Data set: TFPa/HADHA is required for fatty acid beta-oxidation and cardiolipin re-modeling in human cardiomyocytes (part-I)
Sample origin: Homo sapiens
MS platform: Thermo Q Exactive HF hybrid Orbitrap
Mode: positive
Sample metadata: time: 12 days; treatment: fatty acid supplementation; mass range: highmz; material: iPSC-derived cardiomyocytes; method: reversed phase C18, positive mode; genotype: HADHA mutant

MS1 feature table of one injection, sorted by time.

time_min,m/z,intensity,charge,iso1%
12.22,1332.0099,5.6e4,-,-
12.22,1538.9202,5.3e4,1,47
12.22,1333.1032,5.0e4,3,166
12.22,1568.0353,4.8e4,1,99
12.22,1207.1066,4.4e4,1,51
12.22,1479.1429,7.5e4,1,100
12.22,1332.1023,7.2e4,3,198
12.23,1203.1140,4.9e4,-,-
12.23,1229.1389,4.6e4,1,80
12.23,1333.4028,7.6e4,-,-
12.23,1309.1771,7.0e4,1,107
12.23,1277.0944,4.3e4,1,56
12.26,1400.4735,1.1e5,-,-
12.26,1397.2997,4.1e5,1,112
12.26,1413.2933,1.4e5,1,106
12.27,1483.4069,1.2e5,-,-
12.27,1420.2419,1.1e5,-,-
12.27,1485.4139,8.0e4,1,44
12.27,1455.3739,6.4e4,1,117
12.27,1461.2143,5.5e4,-,-
12.27,1348.1315,5.4e4,-,-
12.27,1636.1028,5.0e4,1,92
12.27,1548.2102,4.9e4,1,85
12.27,1441.3579,4.4e4,1,127
12.27,1382.2874,3.3e5,1,103
12.27,1520.1842,1.2e5,1,132
12.27,1399.1110,1.1e5,-,-
12.27,1399.5177,1.0e5,1,102
12.27,1489.2465,8.3e4,1,123
12.27,1426.3247,6.8e4,-,-
12.27,1401.1126,6.1e4,-,-
12.27,1462.2255,5.2e5,1,108
12.27,1578.1438,8.8e4,1,115
12.28,1329.2355,1.7e5,1,109
12.28,1421.2464,1.4e5,1,70
12.28,1484.4086,1.4e5,-,-
12.28,1427.3296,1.1e5,1,74
12.28,1390.1808,1.1e5,-,-
12.28,1275.0914,7.7e4,-,-
12.28,1547.1996,5.3e4,-,-
12.28,1347.1290,5.1e4,-,-
12.28,1503.2638,4.8e4,-,-
12.30,1465.3614,1.2e5,1,110
12.30,1359.2462,1.1e5,1,111
12.31,1373.2618,6.1e4,1,104
12.31,1472.3217,3.8e5,1,123
12.31,1530.2894,1.6e5,1,124
12.31,1450.3506,8.2e4,1,105
12.31,1391.1818,6.7e4,-,-
12.31,1538.4600,6.3e4,1,61
12.31,1488.3071,4.9e4,1,111
12.31,1495.3967,4.7e4,1,66
12.31,1551.4709,4.5e4,1,124
12.31,1467.5931,4.4e4,1,114
12.32,1219.1530,5.2e4,1,91
12.33,1397.2977,1.0e5,1,112
12.33,1411.2128,4.8e4,-,-
12.35,1412.2191,5.0e4,1,46
12.35,1328.1141,1.5e5,1,96
12.35,1440.2395,1.0e5,1,98
12.35,1427.3094,8.6e4,1,109
12.35,1225.8362,4.8e4,1,64
12.36,1541.3945,6.3e4,-,-
12.38,1260.0900,8.5e4,1,86
12.39,1603.5033,2.0e5,1,126
12.41,1381.2528,5.3e4,1,110
12.43,1373.2117,6.7e4,1,92
12.48,1709.5150,6.3e4,1,128
12.48,1617.4833,5.0e4,1,114
12.50,1527.4347,5.6e4,1,121
12.53,1595.4978,1.3e5,1,126
12.53,1569.4825,7.6e4,1,117
12.56,1598.5134,4.4e4,1,66
12.57,1663.5607,7.6e4,1,132
12.58,1637.5451,4.4e4,1,122
12.60,1501.3468,6.1e4,1,106
